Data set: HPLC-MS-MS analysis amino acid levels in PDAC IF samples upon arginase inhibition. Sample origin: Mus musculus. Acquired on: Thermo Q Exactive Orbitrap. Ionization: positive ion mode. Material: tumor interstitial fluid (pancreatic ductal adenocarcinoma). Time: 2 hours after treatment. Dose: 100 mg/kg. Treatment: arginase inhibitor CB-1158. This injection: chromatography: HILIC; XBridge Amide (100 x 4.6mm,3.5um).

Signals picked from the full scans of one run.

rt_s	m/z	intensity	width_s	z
318	217.104	5.1e5	8	-
318	489.314	2.3e5	7	2
318	228.173	2.3e5	9	-
318	146.980	2.3e5	7	-
318	164.082	2.1e5	10	-
318	440.309	1.7e5	7	-
318	386.326	1.5e5	7	-
318	119.060	8.5e4	10	-
318	477.765	6.6e4	6	-
318	455.752	6.0e4	8	-
318	122.097	6.0e4	6	-
318	290.127	5.8e4	8	-
318	200.145	4.4e4	19	-
318	374.362	4.0e4	25	-
319	394.294	6.0e5	11	1
319	124.052	3.4e5	9	-
319	253.133	2.5e5	10	-
319	212.938	1.9e5	9	-
319	209.165	1.4e5	9	-
319	196.964	1.1e5	9	-
319	123.694	6.0e4	7	-
319	133.086	4.8e4	11	-
319	71.306	4.5e4	7	-
319	79.041	3.8e4	17	-
321	151.096	6.9e5	10	1
321	173.078	6.0e5	10	1
321	168.123	2.9e5	13	-
321	208.154	2.5e5	11	-
321	371.363	2.4e5	10	1
321	143.081	5.9e4	11	-
321	123.072	5.3e4	7	-
322	185.128	2.8e5	10	-
324	206.138	7.0e5	11	1
324	96.922	2.6e5	19	-
324	272.185	1.8e5	10	-
324	243.181	1.7e5	9	-
324	473.264	1.2e5	20	1
324	223.084	1.1e5	11	-
324	299.305	5.5e4	9	-
324	453.166	5.4e4	11	-
324	410.266	5.3e4	7	-
324	494.359	4.3e4	9	-
324	445.234	4.0e4	12	-
324	93.065	3.4e4	29	-
325	112.896	4.9e5	19	-
325	441.331	1.6e5	12	-
325	367.271	6.0e4	9	-
325	220.941	4.8e4	47	-
325	268.263	4.3e4	9	-
325	412.268	3.6e4	9	-
326	192.966	2.7e5	12	-
326	176.992	2.5e5	12	-
326	392.278	1.4e5	12	-
326	111.055	9.5e4	26	-
326	245.115	5.5e4	45	-
326	194.964	4.1e4	12	-
326	408.251	4.0e4	10	-
326	197.089	3.8e4	9	-
326	98.071	3.7e4	55	-
328	357.285	3.8e5	12	1
328	118.066	1.8e5	22	-
328	114.893	1.3e5	19	-
328	226.180	1.2e5	13	-
328	117.113	8.5e4	17	-
328	153.090	7.7e4	20	-
328	161.018	6.7e4	13	-
328	457.313	4.7e4	7	-
328	231.181	4.4e4	9	-
329	343.295	7.4e5	12	1
329	298.096	4.4e5	13	1
329	401.348	3.9e5	12	1
329	244.190	3.5e5	13	1
329	302.243	1.5e5	10	-
329	381.251	1.2e5	10	1
329	282.146	6.7e4	10	-
329	240.232	6.6e4	12	-
329	266.173	5.1e4	10	-
329	212.971	5.0e4	13	-
329	202.962	4.1e4	7	-
329	186.988	4.0e4	7	-
329	365.277	3.9e4	10	-
331	303.239	7.1e4	12	-
332	490.329	5.5e4	9	-
334	466.329	8.8e5	13	1
334	464.336	7.2e5	12	1
334	221.169	7.5e4	13	-
334	113.071	4.6e4	46	-
335	302.176	6.0e4	13	-
337	157.170	4.7e4	19	-
337	125.000	4.3e4	16	-
338	118.086	9.2e5	10	-
338	100.039	3.8e4	45	-
339	464.313	8.7e5	13	1
339	184.073	1.6e5	17	-
339	131.081	1.3e5	24	-
339	271.274	1.1e5	10	-
339	462.321	6.3e4	13	-
339	452.313	5.4e4	10	-
339	212.118	4.7e4	9	-
339	245.099	4.5e4	23	-
